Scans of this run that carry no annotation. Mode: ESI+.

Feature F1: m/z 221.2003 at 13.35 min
x=203.123 y=100
x=193.150 y=7
x=185.119 y=12
x=180.033 y=6
x=179.043 y=12
x=177.119 y=7
x=175.097 y=25
x=165.149 y=7
x=164.021 y=9
x=163.153 y=21
x=161.168 y=23
x=151.076 y=5
x=147.084 y=9
x=135.166 y=3
x=125.079 y=6
x=123.123 y=8
x=121.049 y=4
x=113.100 y=4
x=109.120 y=5
x=95.113 y=7

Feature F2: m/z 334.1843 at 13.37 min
x=317.143 y=100
x=316.155 y=39
x=299.180 y=33
x=274.124 y=10
x=270.879 y=14
x=267.162 y=9
x=204.172 y=13
x=170.963 y=41
x=169.010 y=25
x=167.100 y=17
x=157.080 y=12
x=155.063 y=10
x=149.002 y=32
x=141.018 y=12
x=130.969 y=11
x=114.997 y=36
x=113.029 y=20
x=111.035 y=14
x=109.017 y=21
x=101.045 y=32
x=99.016 y=24
x=97.070 y=32

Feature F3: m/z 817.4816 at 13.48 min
x=817.479 y=10
x=800.684 y=4
x=575.467 y=5
x=557.498 y=26
x=535.488 y=29
x=283.015 y=100

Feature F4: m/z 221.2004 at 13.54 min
x=204.055 y=3
x=203.070 y=100
x=193.163 y=16
x=185.170 y=5
x=179.140 y=13
x=177.118 y=8
x=175.092 y=36
x=165.068 y=10
x=163.132 y=10
x=162.028 y=4
x=161.157 y=15
x=159.078 y=7
x=150.179 y=3
x=149.044 y=3
x=147.055 y=9
x=135.164 y=4
x=123.046 y=5
x=120.093 y=3
x=113.050 y=10
x=109.034 y=7
x=108.110 y=3
x=97.005 y=3

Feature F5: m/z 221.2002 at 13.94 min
x=204.142 y=5
x=203.132 y=100
x=193.179 y=14
x=185.051 y=3
x=179.934 y=4
x=179.089 y=30
x=177.151 y=7
x=175.112 y=25
x=164.197 y=5
x=163.115 y=21
x=161.126 y=24
x=133.004 y=3
x=125.006 y=15
x=123.136 y=4
x=111.139 y=4
x=109.064 y=12

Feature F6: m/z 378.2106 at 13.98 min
x=361.155 y=19
x=360.206 y=33
x=343.145 y=8
x=337.122 y=4
x=332.377 y=7
x=320.201 y=7
x=318.042 y=11
x=315.215 y=4
x=275.090 y=4
x=248.192 y=4
x=157.081 y=5
x=156.176 y=5
x=155.068 y=4
x=141.095 y=4
x=139.032 y=4
x=114.999 y=4
x=113.990 y=100
x=113.047 y=7
x=100.972 y=4
x=99.030 y=6
x=97.079 y=9
x=96.107 y=10

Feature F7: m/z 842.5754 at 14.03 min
x=825.438 y=13
x=824.666 y=45
x=823.797 y=10
x=810.862 y=14
x=807.663 y=10
x=806.721 y=8
x=783.580 y=24
x=782.675 y=34
x=757.541 y=100
x=742.553 y=8
x=723.808 y=10
x=722.734 y=13
x=715.057 y=9
x=692.492 y=9
x=672.635 y=10
x=670.962 y=11
x=659.767 y=12
x=497.388 y=13
x=479.367 y=13
x=399.090 y=7
x=345.358 y=7
x=324.366 y=9

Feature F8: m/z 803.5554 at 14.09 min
x=786.390 y=69
x=785.276 y=6
x=784.590 y=4
x=730.403 y=12
x=729.253 y=5
x=221.133 y=21
x=220.143 y=77
x=219.159 y=100
x=204.207 y=4
x=203.193 y=6

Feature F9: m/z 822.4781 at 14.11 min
x=804.549 y=3
x=766.435 y=77
x=763.576 y=7
x=762.564 y=5
x=737.433 y=4
x=604.388 y=100
x=548.273 y=7
x=518.347 y=6
x=386.096 y=10

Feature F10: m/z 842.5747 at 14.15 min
x=842.576 y=79
x=807.686 y=39
x=806.874 y=30
x=784.714 y=47
x=783.590 y=100
x=782.650 y=20
x=757.715 y=35
x=722.615 y=27
x=719.604 y=21
x=562.323 y=14
x=541.511 y=31
x=527.296 y=16
x=508.195 y=38
x=484.710 y=17
x=479.798 y=23
x=476.360 y=20
x=437.185 y=15
x=426.217 y=35
x=412.327 y=24
x=406.345 y=27
x=377.025 y=26
x=249.162 y=20

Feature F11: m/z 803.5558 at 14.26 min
x=786.514 y=53
x=785.670 y=28
x=784.979 y=8
x=730.431 y=13
x=729.279 y=5
x=715.515 y=3
x=561.363 y=4
x=221.131 y=19
x=220.115 y=81
x=219.111 y=100
x=204.088 y=4
x=203.140 y=3
x=185.069 y=4
x=184.061 y=9

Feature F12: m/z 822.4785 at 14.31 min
x=805.550 y=28
x=804.296 y=18
x=794.624 y=29
x=787.233 y=9
x=778.633 y=7
x=766.435 y=91
x=764.597 y=8
x=763.574 y=68
x=762.615 y=17
x=748.576 y=10
x=740.221 y=7
x=737.904 y=12
x=737.139 y=24
x=639.584 y=9
x=623.496 y=17
x=604.357 y=100
x=588.337 y=18
x=549.559 y=8
x=523.549 y=15
x=386.253 y=14
x=385.349 y=7
x=370.105 y=14

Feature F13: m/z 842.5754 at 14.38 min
x=842.575 y=100
x=834.017 y=13
x=825.643 y=16
x=824.828 y=62
x=807.424 y=13
x=803.584 y=13
x=798.490 y=13
x=790.161 y=11
x=783.695 y=22
x=782.613 y=25
x=758.229 y=10
x=757.168 y=47
x=722.665 y=11
x=721.397 y=11
x=719.578 y=11
x=699.644 y=11
x=659.777 y=10
x=643.410 y=16
x=483.166 y=12
x=480.232 y=48
x=479.143 y=16
x=395.406 y=13

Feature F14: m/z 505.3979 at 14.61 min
x=497.523 y=40
x=496.877 y=86
x=488.361 y=41
x=487.416 y=100
x=486.722 y=19
x=473.370 y=11
x=470.380 y=12
x=469.378 y=30
x=461.288 y=11
x=459.389 y=10
x=447.322 y=39
x=446.211 y=12
x=445.158 y=28
x=431.338 y=13
x=429.412 y=14
x=427.298 y=10
x=417.407 y=10
x=405.235 y=10
x=391.323 y=10
x=375.283 y=11
x=329.392 y=12
x=283.189 y=8

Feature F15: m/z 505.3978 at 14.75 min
x=497.059 y=100
x=488.355 y=15
x=487.468 y=81
x=486.737 y=18
x=469.388 y=10
x=461.208 y=10
x=459.348 y=8
x=447.456 y=20
x=446.362 y=10
x=445.228 y=28
x=431.171 y=10
x=429.448 y=6
x=420.282 y=7
x=391.338 y=11
x=375.245 y=8
x=373.233 y=8
x=357.253 y=9
x=345.332 y=6
x=341.285 y=6
x=298.932 y=7
x=285.274 y=8
x=229.760 y=7

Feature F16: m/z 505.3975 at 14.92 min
x=497.526 y=10
x=496.869 y=83
x=488.325 y=36
x=487.252 y=100
x=477.124 y=8
x=470.148 y=10
x=469.268 y=17
x=461.140 y=8
x=460.309 y=8
x=447.248 y=10
x=446.196 y=9
x=445.169 y=35
x=431.153 y=8
x=420.975 y=16
x=417.373 y=15
x=401.257 y=8
x=375.212 y=13
x=335.094 y=9
x=329.281 y=9
x=319.240 y=9
x=299.160 y=11
x=209.049 y=8

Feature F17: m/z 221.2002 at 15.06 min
x=203.105 y=100
x=193.073 y=15
x=185.079 y=5
x=179.966 y=4
x=179.087 y=19
x=177.067 y=7
x=175.125 y=26
x=165.116 y=10
x=163.093 y=12
x=161.914 y=5
x=161.086 y=9
x=159.037 y=6
x=151.105 y=6
x=150.119 y=4
x=147.164 y=6
x=132.900 y=5
x=125.048 y=7
x=123.101 y=6
x=121.114 y=9
x=115.157 y=6
x=113.089 y=4
x=108.999 y=13

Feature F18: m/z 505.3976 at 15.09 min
x=496.987 y=73
x=488.306 y=43
x=487.318 y=100
x=469.455 y=17
x=461.346 y=10
x=447.398 y=17
x=446.657 y=9
x=445.319 y=33
x=429.265 y=14
x=420.784 y=6
x=417.398 y=12
x=407.357 y=7
x=375.176 y=14
x=373.169 y=9
x=345.215 y=8
x=341.309 y=9
x=329.346 y=6
x=305.136 y=9
x=285.168 y=11
x=282.176 y=7
x=281.133 y=9
x=199.005 y=6

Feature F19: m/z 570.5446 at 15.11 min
x=553.477 y=49
x=552.499 y=10
x=527.442 y=5
x=514.627 y=5
x=496.576 y=31
x=485.284 y=4
x=371.269 y=18
x=273.179 y=6
x=226.037 y=4
x=225.193 y=100
x=207.150 y=11
x=172.185 y=9
x=163.119 y=6
x=158.206 y=7
x=153.096 y=5
x=151.183 y=8
x=149.021 y=15
x=137.181 y=13
x=135.045 y=18
x=125.113 y=4
x=123.051 y=9
x=121.031 y=11

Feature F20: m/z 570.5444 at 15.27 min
x=553.531 y=5
x=514.599 y=3
x=496.543 y=12
x=328.327 y=15
x=272.279 y=100
x=271.326 y=7
x=254.268 y=18
x=225.166 y=45
x=207.259 y=3
x=149.054 y=5
x=137.052 y=5
x=135.020 y=9
x=123.029 y=4
x=121.014 y=3

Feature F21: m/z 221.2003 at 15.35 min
x=204.100 y=6
x=203.158 y=100
x=193.115 y=7
x=185.156 y=8
x=179.195 y=18
x=177.184 y=8
x=175.219 y=11
x=173.128 y=3
x=165.095 y=15
x=163.094 y=21
x=161.028 y=20
x=151.006 y=6
x=149.168 y=4
x=147.025 y=4
x=135.137 y=3
x=113.118 y=4
x=111.036 y=5
x=109.117 y=6
x=99.088 y=4

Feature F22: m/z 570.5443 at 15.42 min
x=553.484 y=7
x=514.365 y=10
x=496.573 y=13
x=328.359 y=16
x=272.923 y=5
x=272.290 y=100
x=254.287 y=21
x=225.164 y=46
x=207.177 y=5
x=158.143 y=4
x=153.078 y=3
x=149.168 y=7
x=137.050 y=5
x=135.033 y=9
x=123.043 y=5
x=121.030 y=5

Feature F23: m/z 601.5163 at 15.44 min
x=592.953 y=13
x=584.436 y=18
x=583.411 y=15
x=527.531 y=15
x=345.314 y=100
x=341.315 y=9
x=327.270 y=12
x=319.303 y=15
x=313.245 y=35
x=289.183 y=28
x=271.208 y=17
x=265.276 y=15
x=263.169 y=15
x=239.152 y=33
x=203.209 y=9
x=201.137 y=10
x=189.070 y=10
x=175.080 y=12
x=173.025 y=9
x=163.122 y=18
x=161.046 y=9
x=144.990 y=9

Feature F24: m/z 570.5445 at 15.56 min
x=553.532 y=4
x=514.328 y=26
x=513.359 y=5
x=496.565 y=13
x=458.262 y=3
x=328.358 y=15
x=272.322 y=100
x=271.323 y=8
x=254.301 y=21
x=225.175 y=46
x=207.214 y=4
x=172.219 y=3
x=163.153 y=3
x=153.104 y=3
x=151.085 y=3
x=149.078 y=6
x=137.078 y=5
x=135.058 y=9
x=123.035 y=5
x=121.049 y=4

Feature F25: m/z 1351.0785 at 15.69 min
x=859.641 y=51
x=858.689 y=65
x=689.585 y=4
x=676.591 y=61
x=675.635 y=100

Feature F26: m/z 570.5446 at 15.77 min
x=553.376 y=10
x=552.413 y=7
x=514.437 y=4
x=496.481 y=14
x=371.242 y=3
x=328.279 y=12
x=272.236 y=100
x=271.208 y=9
x=254.198 y=22
x=225.100 y=44
x=207.138 y=4
x=158.122 y=3
x=149.081 y=5
x=137.035 y=5
x=134.989 y=10
x=122.989 y=5
x=121.014 y=4

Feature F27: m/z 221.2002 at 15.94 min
x=204.150 y=6
x=203.102 y=100
x=193.171 y=11
x=185.186 y=4
x=179.174 y=34
x=177.175 y=7
x=175.195 y=16
x=165.126 y=5
x=163.875 y=5
x=161.124 y=17
x=159.206 y=4
x=149.120 y=6
x=139.017 y=6
x=124.939 y=5
x=123.156 y=4
x=121.031 y=3
x=119.121 y=7
x=113.099 y=5
x=111.032 y=6
x=109.138 y=5

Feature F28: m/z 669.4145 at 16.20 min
x=639.111 y=4
x=633.785 y=4
x=612.364 y=7
x=611.360 y=22
x=556.302 y=27
x=555.301 y=75
x=529.543 y=3
x=500.242 y=25
x=499.238 y=100
x=366.028 y=4
x=336.305 y=4
x=325.766 y=4
x=289.320 y=4
x=283.264 y=6
x=274.240 y=5
x=103.915 y=4

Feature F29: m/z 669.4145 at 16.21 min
x=651.536 y=13
x=637.731 y=4
x=613.298 y=4
x=611.294 y=100
x=609.425 y=8
x=539.521 y=4

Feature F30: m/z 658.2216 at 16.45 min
x=313.094 y=4
x=311.098 y=5
x=239.076 y=43
x=238.079 y=31
x=237.079 y=100
x=163.060 y=6

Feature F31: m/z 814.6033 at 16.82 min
x=755.462 y=16
x=631.468 y=100
x=629.539 y=6
x=609.486 y=15
x=513.236 y=4
x=342.307 y=6
x=341.301 y=4
x=184.073 y=48
x=146.981 y=31

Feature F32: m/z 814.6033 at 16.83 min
x=756.634 y=16
x=755.508 y=89
x=631.519 y=10
x=629.592 y=100
x=628.612 y=17
x=627.555 y=10

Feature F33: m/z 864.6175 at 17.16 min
x=847.743 y=10
x=846.717 y=13
x=832.736 y=25
x=808.341 y=31
x=806.717 y=79
x=805.557 y=16
x=804.568 y=71
x=802.785 y=9
x=779.617 y=100
x=778.978 y=7
x=763.576 y=36
x=681.479 y=11
x=679.594 y=39
x=667.479 y=5
x=608.511 y=16
x=580.321 y=33
x=560.369 y=29
x=525.437 y=10
x=524.446 y=20
x=504.352 y=6
x=478.484 y=13
x=238.061 y=6

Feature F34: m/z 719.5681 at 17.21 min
x=701.583 y=17
x=595.485 y=15
x=183.963 y=100

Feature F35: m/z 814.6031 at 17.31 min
x=758.704 y=4
x=754.983 y=4
x=713.346 y=4
x=710.264 y=4
x=673.502 y=5
x=629.539 y=10
x=599.496 y=5
x=525.317 y=9
x=524.314 y=18
x=505.345 y=7
x=504.343 y=20
x=503.331 y=24
x=502.328 y=43
x=418.911 y=4
x=346.004 y=4
x=311.000 y=4
x=185.978 y=4
x=184.073 y=100
x=124.999 y=7
x=104.106 y=5
x=101.885 y=4
x=95.085 y=4

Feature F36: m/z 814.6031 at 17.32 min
x=814.601 y=9
x=756.581 y=12
x=755.550 y=5
x=674.528 y=5
x=673.672 y=55
x=672.924 y=11
x=629.571 y=100
x=628.626 y=21
x=627.528 y=9
x=504.348 y=7
x=503.342 y=8
x=502.381 y=17
x=184.077 y=4

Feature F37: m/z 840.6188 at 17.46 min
x=831.959 y=8
x=823.562 y=7
x=822.669 y=20
x=808.520 y=18
x=804.684 y=8
x=797.400 y=8
x=796.703 y=11
x=782.618 y=95
x=781.359 y=84
x=739.587 y=30
x=699.721 y=9
x=657.439 y=27
x=655.633 y=100
x=654.565 y=15
x=653.835 y=8
x=629.625 y=7
x=599.681 y=13
x=560.326 y=39
x=556.270 y=34
x=502.310 y=12
x=237.934 y=11
x=183.994 y=8

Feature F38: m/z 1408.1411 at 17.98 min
x=185.076 y=11
x=184.073 y=100
x=125.000 y=10
x=98.984 y=4

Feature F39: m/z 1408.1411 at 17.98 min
x=889.683 y=5
x=888.674 y=23
x=887.836 y=58
x=887.105 y=68
x=886.306 y=7
x=718.731 y=4
x=717.721 y=4
x=706.602 y=4
x=705.569 y=25
x=704.670 y=100
x=703.841 y=94
x=686.723 y=3
x=685.739 y=3

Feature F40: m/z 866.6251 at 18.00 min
x=848.648 y=18
x=828.731 y=14
x=808.662 y=100
x=807.745 y=13
x=806.988 y=5
x=681.750 y=6

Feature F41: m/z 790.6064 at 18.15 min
x=732.593 y=24
x=649.541 y=23
x=524.341 y=4
x=184.012 y=100

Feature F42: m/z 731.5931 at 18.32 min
x=713.577 y=8
x=682.180 y=23
x=186.001 y=6
x=184.992 y=20
x=184.001 y=100

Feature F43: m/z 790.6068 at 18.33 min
x=732.628 y=4
x=731.483 y=16
x=662.693 y=4
x=661.736 y=6
x=649.487 y=12
x=605.521 y=12
x=526.373 y=3
x=524.224 y=9
x=478.304 y=3
x=183.990 y=100

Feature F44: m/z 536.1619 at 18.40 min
x=503.107 y=4
x=415.036 y=56
x=359.028 y=13
x=355.069 y=3
x=344.976 y=18
x=341.017 y=15
x=326.965 y=12
x=299.061 y=79
x=281.051 y=100
x=239.095 y=5
x=225.043 y=4
x=223.063 y=11
x=221.084 y=15
x=167.055 y=7
x=149.045 y=53
x=147.065 y=13

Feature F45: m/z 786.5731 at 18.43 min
x=187.081 y=8
x=186.077 y=42
x=185.076 y=42
x=184.073 y=100
x=124.999 y=3

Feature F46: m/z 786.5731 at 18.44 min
x=743.488 y=10
x=645.651 y=15
x=187.117 y=13
x=186.090 y=56
x=185.004 y=56
x=184.029 y=100

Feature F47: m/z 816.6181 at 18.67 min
x=799.766 y=4
x=758.620 y=100
x=675.607 y=21
x=631.609 y=13
x=184.125 y=5

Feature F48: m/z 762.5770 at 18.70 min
x=187.081 y=10
x=186.077 y=44
x=185.076 y=41
x=184.073 y=100
x=125.000 y=4

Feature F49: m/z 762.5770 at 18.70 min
x=187.054 y=7
x=186.067 y=35
x=185.061 y=42
x=184.071 y=100

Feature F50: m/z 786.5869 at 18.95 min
x=186.003 y=10
x=185.002 y=27
x=184.015 y=100

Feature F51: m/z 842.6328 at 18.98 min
x=783.486 y=9
x=659.499 y=58
x=637.514 y=11
x=579.412 y=3
x=529.954 y=3
x=184.073 y=100
x=146.981 y=26

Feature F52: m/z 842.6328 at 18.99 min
x=784.661 y=88
x=783.550 y=100
x=659.552 y=10
x=657.660 y=16
x=184.082 y=5

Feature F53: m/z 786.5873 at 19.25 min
x=186.025 y=10
x=185.009 y=29
x=184.024 y=100

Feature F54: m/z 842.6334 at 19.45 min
x=824.694 y=4
x=784.660 y=100
x=783.642 y=45
x=782.693 y=7
x=701.668 y=11
x=659.608 y=3
x=657.560 y=28
x=550.449 y=4
x=458.429 y=7
x=184.010 y=22

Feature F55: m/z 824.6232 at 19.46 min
x=824.628 y=6
x=766.634 y=22
x=765.552 y=100
x=764.745 y=10
x=641.652 y=5
x=544.326 y=6
x=185.096 y=5
x=184.016 y=19

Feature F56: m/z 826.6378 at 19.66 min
x=808.647 y=6
x=797.327 y=7
x=795.856 y=4
x=768.776 y=47
x=767.669 y=100
x=766.964 y=12
x=739.688 y=3
x=641.710 y=5
x=629.711 y=8
x=627.679 y=9
x=463.479 y=4
x=462.405 y=8
x=218.117 y=3
x=184.128 y=23

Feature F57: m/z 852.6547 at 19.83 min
x=852.665 y=54
x=838.689 y=5
x=834.643 y=40
x=822.701 y=6
x=817.707 y=8
x=816.614 y=6
x=807.899 y=7
x=795.626 y=6
x=794.645 y=81
x=793.633 y=100
x=792.793 y=38
x=779.542 y=5
x=735.624 y=23
x=711.661 y=9
x=669.305 y=17
x=667.528 y=8
x=627.627 y=27
x=579.795 y=5
x=490.403 y=18
x=488.520 y=10
x=464.376 y=11
x=184.047 y=17

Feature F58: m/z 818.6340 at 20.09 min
x=760.621 y=100
x=759.603 y=12
x=184.027 y=27

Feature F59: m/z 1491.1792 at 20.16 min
x=944.626 y=40
x=943.724 y=100
x=775.675 y=4
x=774.658 y=9
x=761.598 y=30
x=760.660 y=81
x=745.684 y=3
x=732.646 y=19
x=731.664 y=54

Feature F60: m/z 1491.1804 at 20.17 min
x=944.589 y=8
x=943.626 y=100
x=774.605 y=9
x=761.546 y=6
x=760.583 y=76
x=745.636 y=3
x=732.604 y=4
x=731.595 y=55

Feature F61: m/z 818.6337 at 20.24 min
x=760.637 y=100
x=759.757 y=7
x=633.638 y=17
x=184.051 y=19

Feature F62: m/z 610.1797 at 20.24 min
x=418.994 y=6
x=415.036 y=11
x=400.984 y=17
x=355.069 y=100
x=344.976 y=5
x=326.965 y=3
x=299.061 y=17
x=285.009 y=30
x=281.051 y=22
x=266.999 y=12
x=239.095 y=12
x=221.084 y=34
x=149.045 y=18
x=147.065 y=4

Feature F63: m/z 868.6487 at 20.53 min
x=810.651 y=100
x=809.597 y=20
x=808.632 y=13
x=683.631 y=11
x=584.379 y=5
x=502.352 y=6
x=464.495 y=4

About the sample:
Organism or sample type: Homo sapiens
Instrument: LTQ Velos ETD
Clinical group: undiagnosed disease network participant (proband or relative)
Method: LC-MS/MS lipidomics positive mode
Material: blood plasma
Dataset: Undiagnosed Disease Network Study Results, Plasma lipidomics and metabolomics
